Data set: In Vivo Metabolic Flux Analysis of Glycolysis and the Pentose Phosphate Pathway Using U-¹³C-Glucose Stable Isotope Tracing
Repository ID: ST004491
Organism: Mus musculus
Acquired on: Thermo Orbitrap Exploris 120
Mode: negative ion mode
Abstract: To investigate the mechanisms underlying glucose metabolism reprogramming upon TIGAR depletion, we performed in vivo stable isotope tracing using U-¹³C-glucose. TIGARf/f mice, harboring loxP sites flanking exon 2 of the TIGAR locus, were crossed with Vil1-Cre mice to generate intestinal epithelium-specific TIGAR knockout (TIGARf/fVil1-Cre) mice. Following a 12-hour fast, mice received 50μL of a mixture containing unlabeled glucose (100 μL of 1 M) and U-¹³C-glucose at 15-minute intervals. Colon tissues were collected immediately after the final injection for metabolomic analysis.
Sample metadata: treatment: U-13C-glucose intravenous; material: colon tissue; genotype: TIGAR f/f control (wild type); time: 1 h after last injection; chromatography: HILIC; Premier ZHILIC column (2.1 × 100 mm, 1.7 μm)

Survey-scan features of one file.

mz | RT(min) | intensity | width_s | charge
90.8342 | 0.35 | 4.3e5 | 1 | -
736.5007 | 0.35 | 3.2e5 | 1 | -
93.7249 | 0.35 | 3.1e5 | 2 | -
367.3583 | 0.35 | 2.9e5 | 2 | -
869.6098 | 0.35 | 1.4e6 | 4 | -
361.3111 | 0.35 | 1.4e6 | 2 | -
824.5810 | 0.35 | 1.3e6 | 3 | -
365.3424 | 0.35 | 1.2e6 | 2 | -
658.5171 | 0.35 | 1.1e6 | 1 | -
723.4974 | 0.35 | 1.1e6 | 2 | -
91.0221 | 0.35 | 6.6e5 | 2 | -
339.3267 | 0.35 | 5.0e5 | 1 | -
737.5126 | 0.35 | 3.9e5 | 1 | -
311.2955 | 0.36 | 1.5e6 | 2 | -
297.2800 | 0.36 | 1.1e6 | 3 | -
611.5257 | 0.36 | 1.1e6 | 1 | -
659.5248 | 0.36 | 1.0e6 | 2 | -
850.5963 | 0.36 | 9.9e5 | 2 | -
363.3269 | 0.36 | 9.7e5 | 2 | -
250.1449 | 0.36 | 8.3e5 | 1 | -
791.4869 | 0.36 | 1.0e6 | 2 | -
387.2518 | 0.36 | 1.0e6 | 5 | -
706.5161 | 0.36 | 9.6e5 | 1 | 1
223.1339 | 0.36 | 6.1e5 | 1 | -
678.4849 | 0.37 | 1.2e6 | 2 | -
745.5022 | 0.37 | 1.1e6 | 2 | -
211.1339 | 0.37 | 1.1e6 | 2 | -
270.2518 | 0.37 | 1.0e6 | 3 | -
702.4852 | 0.37 | 7.0e5 | 2 | -
319.2644 | 0.37 | 1.2e6 | 4 | -
355.3217 | 0.37 | 9.2e5 | 2 | -
191.1805 | 0.37 | 9.0e5 | 3 | -
385.2358 | 0.37 | 7.2e5 | 4 | -
293.2485 | 0.38 | 1.4e6 | 4 | -
291.2329 | 0.38 | 1.3e6 | 3 | -
844.6047 | 0.38 | 9.9e5 | 6 | -
70.3124 | 0.38 | 9.2e5 | 2 | -
762.5285 | 0.38 | 8.5e5 | 3 | -
826.5970 | 0.38 | 7.7e5 | 4 | -
892.6066 | 0.38 | 6.8e5 | 4 | -
750.5436 | 0.38 | 1.3e6 | 2 | -
437.2674 | 0.38 | 1.1e6 | 3 | -
347.2591 | 0.38 | 9.2e5 | 4 | -
607.0263 | 0.38 | 8.6e5 | 5 | -
788.5237 | 0.38 | 8.2e5 | 3 | -
75.8085 | 0.38 | 7.7e5 | 1 | -
76.3125 | 0.38 | 7.7e5 | 3 | -
409.2359 | 0.38 | 6.7e5 | 5 | -
224.0279 | 0.38 | 4.9e5 | 4 | -
791.5634 | 0.38 | 1.4e6 | 4 | -
762.5074 | 0.38 | 1.3e6 | 3 | 1
203.0740 | 0.38 | 9.9e5 | 4 | -
249.1497 | 0.38 | 9.1e5 | 3 | -
112.0516 | 0.38 | 8.8e5 | 3 | -
790.5390 | 0.38 | 7.0e5 | 4 | -
738.5074 | 0.39 | 1.1e6 | 4 | -
307.2699 | 0.39 | 7.7e5 | 3 | -
825.5834 | 0.39 | 6.9e5 | 5 | -
720.4977 | 0.39 | 6.6e5 | 4 | -
764.5440 | 0.39 | 6.5e5 | 5 | -
362.2370 | 0.39 | 1.3e6 | 4 | -
388.2531 | 0.39 | 1.3e6 | 3 | -
449.2671 | 0.39 | 1.3e6 | 4 | -
297.1532 | 0.39 | 1.3e6 | 3 | -
260.2464 | 0.39 | 1.0e6 | 4 | -
767.5420 | 0.39 | 1.0e6 | 4 | -
325.2173 | 0.39 | 9.1e5 | 3 | -
361.2361 | 0.39 | 7.7e5 | 3 | -
724.5280 | 0.39 | 7.2e5 | 3 | -
451.2830 | 0.40 | 1.3e6 | 2 | -
265.2174 | 0.40 | 1.3e6 | 2 | -
559.4722 | 0.40 | 5.9e5 | 3 | -
471.2514 | 0.40 | 5.5e5 | 2 | -
437.3036 | 0.40 | 1.6e6 | 2 | -
307.1916 | 0.40 | 1.2e6 | 2 | -
337.2360 | 0.40 | 9.5e5 | 2 | -
517.3047 | 0.40 | 9.2e5 | 2 | -
447.2515 | 0.40 | 7.0e5 | 3 | -
323.2591 | 0.40 | 6.8e5 | 3 | -
410.2372 | 0.40 | 4.9e5 | 4 | -
819.5944 | 0.41 | 1.1e6 | 6 | -
379.2254 | 0.41 | 7.4e5 | 6 | -
73.0295 | 0.41 | 6.6e5 | 41 | -
234.9838 | 0.42 | 1.3e6 | 1 | -
343.2278 | 0.42 | 1.2e6 | 2 | -
363.2517 | 0.42 | 1.1e6 | 6 | -
239.2016 | 0.42 | 1.1e6 | 3 | -
144.0455 | 0.42 | 8.0e5 | 1 | -
322.2471 | 0.42 | 6.7e5 | 2 | -
403.2254 | 0.42 | 6.6e5 | 3 | -
508.3045 | 0.42 | 6.4e5 | 5 | -
608.3570 | 0.42 | 6.0e5 | 4 | -
762.5843 | 0.42 | 5.2e5 | 3 | -
135.0452 | 0.42 | 1.4e6 | 2 | -
195.1390 | 0.42 | 7.0e5 | 2 | -
307.2278 | 0.42 | 5.6e5 | 2 | -
453.3010 | 0.43 | 6.0e5 | 4 | -
151.0401 | 0.43 | 4.7e5 | 1 | -
826.5965 | 0.43 | 3.6e5 | 5 | -
890.5902 | 0.43 | 3.4e5 | 2 | -
283.2278 | 0.43 | 3.2e5 | 2 | -
207.1390 | 0.43 | 2.9e5 | 2 | -
630.3410 | 0.43 | 1.4e6 | 3 | -
761.5814 | 0.43 | 1.3e6 | 4 | -
464.2781 | 0.43 | 5.8e5 | 5 | -
239.1288 | 0.43 | 5.4e5 | 2 | -
377.0698 | 0.43 | 4.6e5 | 1 | -
237.1859 | 0.43 | 4.4e5 | 4 | -
812.5450 | 0.43 | 9.8e5 | 8 | -
293.2121 | 0.43 | 7.9e5 | 3 | -
582.3413 | 0.43 | 4.1e5 | 1 | -
223.1340 | 0.43 | 3.9e5 | 1 | -
235.1703 | 0.43 | 3.5e5 | 3 | -
556.3047 | 0.44 | 1.0e6 | 4 | -
116.9286 | 0.44 | 8.9e5 | 5 | -
211.1703 | 0.44 | 6.6e5 | 3 | -
850.5963 | 0.44 | 3.0e5 | 2 | -
509.3078 | 0.44 | 2.7e5 | 1 | -
281.2124 | 0.44 | 1.2e6 | 2 | -
138.0197 | 0.44 | 8.0e5 | 2 | -
631.3441 | 0.44 | 4.7e5 | 2 | -
277.1809 | 0.44 | 4.3e5 | 2 | -
119.0170 | 0.44 | 2.0e5 | 2 | -
654.3411 | 0.44 | 1.8e5 | 2 | -
185.1547 | 0.45 | 1.5e6 | 2 | -
249.1530 | 0.45 | 1.5e6 | 2 | -
305.2396 | 0.45 | 1.3e6 | 1 | -
281.2589 | 0.45 | 6.8e5 | 1 | -
554.2891 | 0.45 | 5.1e5 | 4 | 1
532.3047 | 0.45 | 4.4e5 | 4 | -
277.1445 | 0.45 | 4.0e5 | 3 | -
804.6126 | 0.45 | 3.3e5 | 3 | 1
828.6118 | 0.45 | 2.5e5 | 3 | -
457.3232 | 0.45 | 1.9e5 | 4 | -
838.5602 | 0.45 | 1.4e6 | 8 | -
485.3272 | 0.45 | 5.2e5 | 5 | 1
636.4245 | 0.45 | 3.8e5 | 5 | -
174.0560 | 0.45 | 3.0e5 | 1 | -
249.1495 | 0.45 | 2.8e5 | 2 | -
433.3323 | 0.45 | 2.5e5 | 3 | -
297.2799 | 0.45 | 2.4e5 | 3 | -
98.3951 | 0.45 | 2.3e5 | 4 | -
911.5645 | 0.45 | 1.9e5 | 2 | -
530.2892 | 0.46 | 8.8e5 | 4 | 1
884.5376 | 0.46 | 5.6e5 | 6 | -
311.2228 | 0.46 | 4.8e5 | 3 | -
596.3936 | 0.46 | 4.3e5 | 4 | -
837.5462 | 0.46 | 3.3e5 | 6 | -
379.2490 | 0.46 | 2.4e5 | 4 | -
337.3112 | 0.46 | 2.4e5 | 2 | -
376.2937 | 0.46 | 2.4e5 | 2 | -
323.1865 | 0.46 | 2.3e5 | 1 | -
627.3495 | 0.46 | 2.2e5 | 5 | -
664.4554 | 0.46 | 2.2e5 | 3 | -
197.1547 | 0.46 | 1.1e6 | 2 | 1
243.1966 | 0.46 | 6.8e5 | 3 | -
480.2735 | 0.46 | 6.1e5 | 5 | -
183.0047 | 0.46 | 5.8e5 | 1 | -
267.1966 | 0.46 | 5.6e5 | 4 | -
375.2904 | 0.46 | 4.9e5 | 4 | -
187.0877 | 0.46 | 4.8e5 | 1 | -
229.1809 | 0.46 | 3.4e5 | 2 | -
800.5816 | 0.46 | 2.6e5 | 3 | -
852.6110 | 0.46 | 2.3e5 | 2 | -
120.0316 | 0.46 | 2.2e5 | 78 | -
261.1860 | 0.46 | 2.0e5 | 2 | -
813.5483 | 0.47 | 6.0e5 | 7 | -
235.1373 | 0.47 | 5.2e5 | 2 | -
328.2130 | 0.47 | 4.8e5 | 2 | -
607.3811 | 0.47 | 3.5e5 | 4 | -
214.1448 | 0.47 | 3.2e5 | 2 | -
808.5115 | 0.47 | 3.0e5 | 3 | -
472.2188 | 0.47 | 2.6e5 | 3 | -
248.1326 | 0.47 | 2.2e5 | 2 | -
499.3065 | 0.47 | 1.9e5 | 3 | -
607.0199 | 0.47 | 1.7e5 | 6 | -
887.5636 | 0.47 | 1.5e6 | 6 | 1
557.2895 | 0.47 | 9.9e5 | 5 | 1
836.5405 | 0.47 | 8.6e5 | 6 | -
858.5218 | 0.47 | 8.6e5 | 5 | -
313.2385 | 0.47 | 4.2e5 | 5 | -
131.0714 | 0.47 | 2.8e5 | 3 | -
470.2993 | 0.47 | 2.4e5 | 4 | -
255.1238 | 0.47 | 2.1e5 | 5 | -
608.3935 | 0.47 | 1.5e6 | 5 | 1
883.5339 | 0.47 | 1.0e6 | 6 | -
789.5480 | 0.47 | 9.5e5 | 7 | -
136.8917 | 0.47 | 6.2e5 | 9 | -
315.2541 | 0.47 | 5.2e5 | 3 | 1
162.9824 | 0.47 | 4.7e5 | 1 | -
626.3465 | 0.47 | 4.6e5 | 4 | -
93.0094 | 0.47 | 4.5e5 | 1 | -
504.2735 | 0.47 | 4.4e5 | 4 | 1
787.5325 | 0.47 | 4.2e5 | 6 | -
199.0071 | 0.47 | 4.2e5 | 1 | -
245.0125 | 0.47 | 3.8e5 | 1 | -
526.2576 | 0.47 | 3.6e5 | 5 | -
564.3670 | 0.47 | 3.4e5 | 6 | -
209.0675 | 0.47 | 3.3e5 | 1 | -
220.1468 | 0.47 | 3.2e5 | 2 | -
760.5134 | 0.47 | 2.9e5 | 4 | -
630.3774 | 0.47 | 2.9e5 | 5 | -
558.3339 | 0.47 | 2.8e5 | 3 | -
634.4087 | 0.47 | 2.7e5 | 4 | -
637.4280 | 0.47 | 2.0e5 | 4 | -
594.3773 | 0.47 | 1.8e5 | 7 | -
260.1438 | 0.47 | 1.7e5 | 2 | -
538.3514 | 0.48 | 1.5e6 | 5 | 1
221.1547 | 0.48 | 1.3e6 | 2 | 1
606.3778 | 0.48 | 1.0e6 | 6 | -
861.5494 | 0.48 | 5.8e5 | 6 | 1
585.3520 | 0.48 | 4.9e5 | 5 | -
881.5183 | 0.48 | 4.4e5 | 4 | 1
183.1391 | 0.48 | 4.2e5 | 3 | -
135.0450 | 0.48 | 4.1e5 | 1 | -
559.3046 | 0.48 | 3.9e5 | 5 | 1
585.3863 | 0.48 | 3.9e5 | 6 | -
265.1810 | 0.48 | 3.7e5 | 3 | -
225.0076 | 0.48 | 3.6e5 | 2 | -
535.3042 | 0.48 | 3.0e5 | 4 | -
584.3571 | 0.48 | 2.9e5 | 2 | -
512.3076 | 0.48 | 2.7e5 | 3 | -
530.2784 | 0.48 | 2.7e5 | 5 | -
344.2442 | 0.48 | 2.4e5 | 2 | -
151.0401 | 0.48 | 1.7e5 | 1 | -
563.3467 | 0.48 | 7.3e5 | 5 | -
230.9969 | 0.48 | 6.9e5 | 1 | -
469.2959 | 0.48 | 6.3e5 | 4 | -
610.4091 | 0.48 | 3.8e5 | 3 | -
761.5166 | 0.48 | 2.4e5 | 3 | -
664.3810 | 0.48 | 2.4e5 | 4 | -
784.5133 | 0.48 | 2.3e5 | 4 | -
786.5289 | 0.49 | 8.7e5 | 6 | -
309.1705 | 0.49 | 6.0e5 | 4 | -
441.3009 | 0.49 | 3.7e5 | 4 | -
628.1986 | 0.49 | 3.3e5 | 5 | -
597.3965 | 0.49 | 2.1e5 | 2 | -
859.5341 | 0.49 | 1.3e6 | 6 | 1
511.3041 | 0.49 | 1.0e6 | 4 | -
414.2134 | 0.49 | 9.7e5 | 3 | 1
604.3625 | 0.49 | 9.4e5 | 6 | 1
833.5183 | 0.49 | 7.0e5 | 5 | -
227.1653 | 0.49 | 5.0e5 | 2 | -
490.3290 | 0.49 | 3.8e5 | 6 | -
889.5726 | 0.49 | 3.1e5 | 5 | -
300.1024 | 0.49 | 2.8e5 | 1 | -
88.0404 | 0.49 | 2.0e5 | 4 | -
529.2574 | 0.49 | 1.7e5 | 5 | -
557.3203 | 0.50 | 1.0e6 | 18 | 1
566.3826 | 0.50 | 7.8e5 | 5 | 1
457.3324 | 0.50 | 5.8e5 | 4 | -
478.2577 | 0.50 | 5.6e5 | 5 | -
497.2884 | 0.50 | 4.7e5 | 5 | -
636.3493 | 0.50 | 4.4e5 | 11 | -
583.3361 | 0.50 | 3.4e5 | 3 | -
564.3507 | 0.50 | 3.3e5 | 3 | -
776.5810 | 0.50 | 2.9e5 | 5 | -
72.9931 | 0.50 | 2.6e5 | 2 | -
561.3310 | 0.50 | 2.5e5 | 5 | -
281.1394 | 0.50 | 2.4e5 | 7 | -
135.8948 | 0.50 | 2.2e5 | 5 | -
269.1395 | 0.50 | 8.1e5 | 2 | 1
409.2360 | 0.50 | 5.7e5 | 6 | -
556.3271 | 0.50 | 5.5e5 | 4 | -
501.3219 | 0.50 | 5.2e5 | 4 | 1
534.3564 | 0.50 | 4.9e5 | 5 | 1
566.3461 | 0.50 | 4.9e5 | 5 | -
395.1241 | 0.50 | 2.7e5 | 2 | -
583.1982 | 0.50 | 1.9e5 | 3 | -
128.0353 | 0.50 | 1.8e5 | 21 | -
557.3556 | 0.51 | 1.4e6 | 5 | -
213.1493 | 0.51 | 7.9e5 | 2 | -
528.3096 | 0.51 | 6.0e5 | 5 | 1
541.3704 | 0.51 | 4.1e5 | 4 | -
237.1496 | 0.51 | 2.2e5 | 5 | -
510.3471 | 0.51 | 1.8e5 | 3 | -
215.1652 | 0.51 | 7.8e5 | 3 | -
526.2944 | 0.51 | 3.3e5 | 3 | -
154.9474 | 0.51 | 2.6e5 | 5 | -
458.3358 | 0.51 | 2.4e5 | 4 | -
107.0502 | 0.52 | 1.5e6 | 1 | -
79.9573 | 0.52 | 7.1e5 | 1 | -
682.3395 | 0.52 | 5.8e5 | 1 | -
1049.6783 | 0.52 | 3.9e5 | 2 | -
188.0064 | 0.52 | 3.9e5 | 1 | -
80.9652 | 0.52 | 3.0e5 | 1 | -
487.3430 | 0.52 | 2.0e5 | 6 | -
297.1345 | 0.52 | 3.7e5 | 2 | -
652.3233 | 0.52 | 3.1e5 | 8 | -
567.3497 | 0.52 | 2.2e5 | 4 | -
581.2374 | 0.52 | 2.2e5 | 4 | -
273.1344 | 0.52 | 2.1e5 | 4 | -
542.3371 | 0.52 | 2.0e5 | 4 | -
530.3018 | 0.52 | 5.6e5 | 18 | -
562.2242 | 0.52 | 4.6e5 | 3 | 1
505.2570 | 0.52 | 4.3e5 | 4 | 1
201.1496 | 0.52 | 3.9e5 | 3 | -
807.5026 | 0.52 | 3.4e5 | 6 | -
535.3155 | 0.52 | 2.7e5 | 4 | -
532.3410 | 0.53 | 8.8e5 | 4 | 1
253.0466 | 0.53 | 8.6e5 | 2 | -
481.2573 | 0.53 | 8.1e5 | 3 | 1
690.3373 | 0.53 | 7.5e5 | 1 | 1
536.2086 | 0.53 | 6.3e5 | 3 | 1
734.3640 | 0.53 | 5.1e5 | 2 | 1
277.1228 | 0.53 | 5.1e5 | 1 | -
716.3530 | 0.53 | 4.6e5 | 1 | -
957.6313 | 0.53 | 4.6e5 | 3 | 1
485.2913 | 0.53 | 4.3e5 | 3 | -
316.0422 | 0.53 | 4.2e5 | 1 | -
558.3582 | 0.53 | 3.4e5 | 5 | -
448.2833 | 0.53 | 2.2e5 | 4 | -
138.5876 | 0.53 | 2.2e5 | 3 | -
492.3460 | 0.53 | 2.1e5 | 6 | -
169.1234 | 0.53 | 1.8e5 | 3 | -
405.1433 | 0.53 | 1.8e5 | 1 | -
975.6414 | 0.53 | 1.2e6 | 2 | 1
540.3670 | 0.53 | 1.1e6 | 4 | -
931.6153 | 0.53 | 8.6e5 | 2 | 1
732.3478 | 0.53 | 6.8e5 | 1 | -
450.2991 | 0.53 | 6.4e5 | 4 | -
578.2191 | 0.53 | 6.1e5 | 4 | 1
580.2349 | 0.53 | 5.8e5 | 4 | -
1001.6565 | 0.53 | 5.2e5 | 1 | 1
469.2570 | 0.53 | 3.7e5 | 2 | -
492.3095 | 0.53 | 3.5e5 | 4 | -
285.2072 | 0.53 | 2.9e5 | 2 | -
530.3253 | 0.53 | 2.7e5 | 5 | -
486.2969 | 0.53 | 2.6e5 | 1 | -
498.2624 | 0.53 | 2.4e5 | 2 | -
369.2141 | 0.53 | 2.4e5 | 2 | -
523.3155 | 0.53 | 2.2e5 | 1 | -
641.0906 | 0.53 | 2.1e5 | 26 | -
999.6416 | 0.53 | 2.1e5 | 2 | -
502.2940 | 0.54 | 1.3e6 | 2 | 1
143.1078 | 0.54 | 1.2e6 | 1 | -
973.6259 | 0.54 | 1.0e6 | 2 | 1
422.2676 | 0.54 | 8.5e5 | 2 | 1
450.2068 | 0.54 | 7.7e5 | 1 | -
434.2676 | 0.54 | 6.9e5 | 2 | 1
466.3301 | 0.54 | 6.8e5 | 2 | 1
99.0087 | 0.54 | 6.5e5 | 1 | -
189.1285 | 0.54 | 4.5e5 | 1 | -
598.3722 | 0.54 | 4.2e5 | 2 | -
270.2074 | 0.54 | 4.1e5 | 2 | -
494.3252 | 0.54 | 4.0e5 | 5 | -
287.2228 | 0.54 | 3.8e5 | 2 | -
111.0088 | 0.54 | 3.6e5 | 2 | -
959.6459 | 0.54 | 3.4e5 | 2 | -
85.0295 | 0.54 | 3.3e5 | 4 | -
917.5989 | 0.54 | 3.1e5 | 2 | -
933.5938 | 0.54 | 3.0e5 | 1 | -
915.5847 | 0.54 | 3.0e5 | 2 | -
327.2178 | 0.54 | 3.0e5 | 1 | -
830.5186 | 0.54 | 2.8e5 | 2 | -
71.0138 | 0.54 | 2.8e5 | 1 | -
251.1288 | 0.54 | 2.5e5 | 2 | -
943.6150 | 0.54 | 2.2e5 | 2 | -
509.2993 | 0.54 | 2.1e5 | 4 | -
971.6105 | 0.54 | 2.0e5 | 2 | -
463.3433 | 0.54 | 1.8e5 | 4 | -
283.1915 | 0.54 | 1.8e5 | 5 | -
223.1340 | 0.54 | 1.8e5 | 4 | -
499.2674 | 0.54 | 1.7e5 | 2 | -
199.1340 | 0.54 | 1.2e6 | 1 | -
129.0194 | 0.54 | 1.0e6 | 1 | -
233.1183 | 0.54 | 9.2e5 | 1 | -
947.6104 | 0.54 | 7.8e5 | 2 | 1
329.2334 | 0.54 | 7.3e5 | 2 | -
645.3276 | 0.54 | 6.9e5 | 1 | -
271.2068 | 0.54 | 6.0e5 | 1 | -
177.0921 | 0.54 | 5.8e5 | 1 | -
296.0823 | 0.54 | 5.5e5 | 1 | -
335.2229 | 0.54 | 5.4e5 | 2 | -
211.1340 | 0.54 | 4.9e5 | 3 | -
219.0775 | 0.54 | 4.3e5 | 1 | -
387.2538 | 0.54 | 3.6e5 | 2 | -
201.1132 | 0.54 | 3.5e5 | 1 | -
449.3272 | 0.54 | 3.5e5 | 2 | -
165.0921 | 0.54 | 3.3e5 | 1 | -
513.2025 | 0.54 | 3.3e5 | 1 | -
912.6327 | 0.54 | 3.2e5 | 1 | -
959.6104 | 0.54 | 3.1e5 | 2 | 1
884.6020 | 0.54 | 2.3e5 | 2 | -
458.2991 | 0.54 | 2.2e5 | 2 | -
607.0291 | 0.54 | 2.1e5 | 5 | -
149.0608 | 0.54 | 2.1e5 | 2 | -
467.1743 | 0.54 | 1.8e5 | 1 | -
317.2121 | 0.54 | 1.7e5 | 1 | -
487.3064 | 0.55 | 1.3e6 | 2 | 1
134.0472 | 0.55 | 1.1e6 | 1 | -
473.3273 | 0.55 | 1.1e6 | 5 | 1
408.2521 | 0.55 | 6.4e5 | 2 | -
570.3409 | 0.55 | 5.6e5 | 2 | 1
185.1183 | 0.55 | 4.7e5 | 2 | -
438.2625 | 0.55 | 4.1e5 | 2 | -
872.6011 | 0.55 | 4.1e5 | 2 | -
828.5758 | 0.55 | 3.5e5 | 2 | 1
914.6486 | 0.55 | 3.5e5 | 2 | -
349.2385 | 0.55 | 3.0e5 | 1 | -
